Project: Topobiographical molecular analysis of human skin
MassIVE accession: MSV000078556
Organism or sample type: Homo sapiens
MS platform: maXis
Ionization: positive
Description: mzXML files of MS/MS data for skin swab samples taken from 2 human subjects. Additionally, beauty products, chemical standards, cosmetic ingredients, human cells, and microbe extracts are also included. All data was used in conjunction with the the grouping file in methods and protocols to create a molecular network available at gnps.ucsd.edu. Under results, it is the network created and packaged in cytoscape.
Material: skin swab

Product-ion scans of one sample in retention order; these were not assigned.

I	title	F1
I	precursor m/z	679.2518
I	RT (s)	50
ProductMz    rel. int.
365.1324     100
337.1025     58
366.1387     36
338.1070     11
367.1417     7
499.0864     5
340.1910     5
629.2911     5
322.1138     4
602.4911     4
212.0147     4
529.8192     4
537.1158     4

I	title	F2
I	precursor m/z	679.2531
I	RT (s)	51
ProductMz    rel. int.
365.1354     100
337.1042     69
338.1060     20
366.1365     19
676.9631     6
173.0464     5
661.1935     5
217.0378     5
339.1014     5
354.0289     5
211.1009     5
367.2352     5
577.1576     5
107.0347     4
382.1200     4
637.1407     4
167.1116     4
414.0864     4
548.0776     4
381.0558     4
385.2666     4
421.0538     4
426.0456     4

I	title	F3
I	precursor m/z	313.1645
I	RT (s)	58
ProductMz    rel. int.
177.0897     100
149.0589     100
105.0317     61
123.0437     14
167.0654     11
150.0616     10
165.0619     9
282.0922     9
180.0883     8
247.0282     8
237.2189     8
149.0269     8
147.0723     7
182.0904     7
136.0327     7
118.0388     7
155.1043     7
276.0608     7
127.1104     6
173.0647     6
189.1298     6
195.0734     6
223.9933     6
239.0074     6
166.9780     6
212.1190     6
215.0886     6
106.0334     6

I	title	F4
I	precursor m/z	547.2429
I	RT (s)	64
ProductMz    rel. int.
205.0950     100
188.0679     54
146.0590     38
337.1034     23
144.0792     12
206.1037     11
189.0714     11
132.0796     10
170.0569     9
338.1076     7
528.0084     7
217.0699     7
526.9848     7
159.0897     6
253.1337     6
208.1102     6
234.0722     6
338.0016     6
387.0011     6
483.0848     6
117.0666     5
118.0820     5
142.0738     5
155.0003     5
231.0554     5
233.0058     5
238.9550     5
365.1318     5

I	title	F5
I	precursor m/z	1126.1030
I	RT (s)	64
ProductMz    rel. int.
205.0954     100
188.0696     97
922.0112     56
206.1006     25
189.0730     19
146.0567     19
923.0023     12
159.0922     8
789.9825     7
610.5306     7
661.5947     7
933.1447     6
117.8725     6
144.0755     6
534.4420     6
663.0529     6
209.0808     6
448.9654     5
1030.1013    5
118.0638     5
190.0758     5
239.0811     5
416.9272     5
769.9020     5
1122.4911    5
171.8662     5
921.6049     5
433.9303     4

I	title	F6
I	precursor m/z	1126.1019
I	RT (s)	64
ProductMz    rel. int.
205.0959     100
188.0693     65
922.0077     32
189.0715     15
206.0996     14
146.0595     7
144.0795     5
118.0626     5
789.9965     4
923.0074     4

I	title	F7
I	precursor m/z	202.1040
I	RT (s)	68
ProductMz    rel. int.
188.0690     100
146.0588     46
118.0639     27
115.0527     24
159.0932     11
117.0554     10
91.0539      10
130.0675     9
143.0703     9
142.0648     8
144.0786     6
132.0824     6
105.0305     5
141.0992     4

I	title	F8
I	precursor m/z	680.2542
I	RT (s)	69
ProductMz    rel. int.
365.1343     100
337.1025     58
366.1386     28
338.1038     7
467.0733     6
368.1385     6
339.0945     6
489.2570     5
205.0986     5
357.0127     5
369.1172     5
455.9304     5
471.0304     5
367.1396     5
187.0193     5
223.1400     5
267.0025     5
284.9409     5
364.1517     5
507.9596     5
105.0305     4
146.0589     4
153.0092     4
328.9218     4
382.1276     4
413.3179     4
480.1310     4
594.2282     4

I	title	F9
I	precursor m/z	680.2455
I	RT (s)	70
ProductMz    rel. int.
365.1356     100
337.1025     78
366.1352     46
338.1005     15
369.1114     13
385.2275     8
269.9964     8
637.3574     7
167.0679     7
271.0395     7
475.1299     7
149.0584     7
233.0209     7
322.9671     7
339.1135     7
636.1973     7
118.0630     6
339.9819     6
506.0481     6
599.2646     6
370.1096     6
381.1139     6
418.8251     6
188.0816     6
340.1080     5
367.1357     5
321.1012     5

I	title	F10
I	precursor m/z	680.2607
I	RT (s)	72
ProductMz    rel. int.
365.1340     100
337.1028     81
366.1379     22
338.1073     22
367.1512     6
152.0834     5
365.2148     5
185.2048     5
567.8858     5
468.1611     5
381.1644     5
188.0621     4
483.1416     4
284.9341     4

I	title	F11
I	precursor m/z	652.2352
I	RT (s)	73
ProductMz    rel. int.
337.1024     100
365.1343     15
338.1044     13
205.0953     11
339.1154     11
412.0819     8
313.1615     8
146.0589     7
461.0132     7
461.5555     7
281.0678     7
642.7734     7
591.0338     6
105.0346     5
449.1338     5
518.7253     5
227.0925     5
440.0747     5
509.5964     5

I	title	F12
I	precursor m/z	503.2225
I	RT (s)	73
ProductMz    rel. int.
188.0684     100
205.0957     80
146.0593     39
501.1570     17
143.0742     13
118.0630     11
249.0194     11
190.0741     10
147.0598     10
160.0951     10
273.1383     10
383.0764     10
145.0610     9
387.0675     9
159.0850     9
324.9854     8
365.1387     8
141.1086     8
170.0632     8
272.0223     8
319.0665     8
388.0500     8
132.0764     8
291.0612     8
366.1424     8
432.0331     8
189.0941     7
207.0904     7
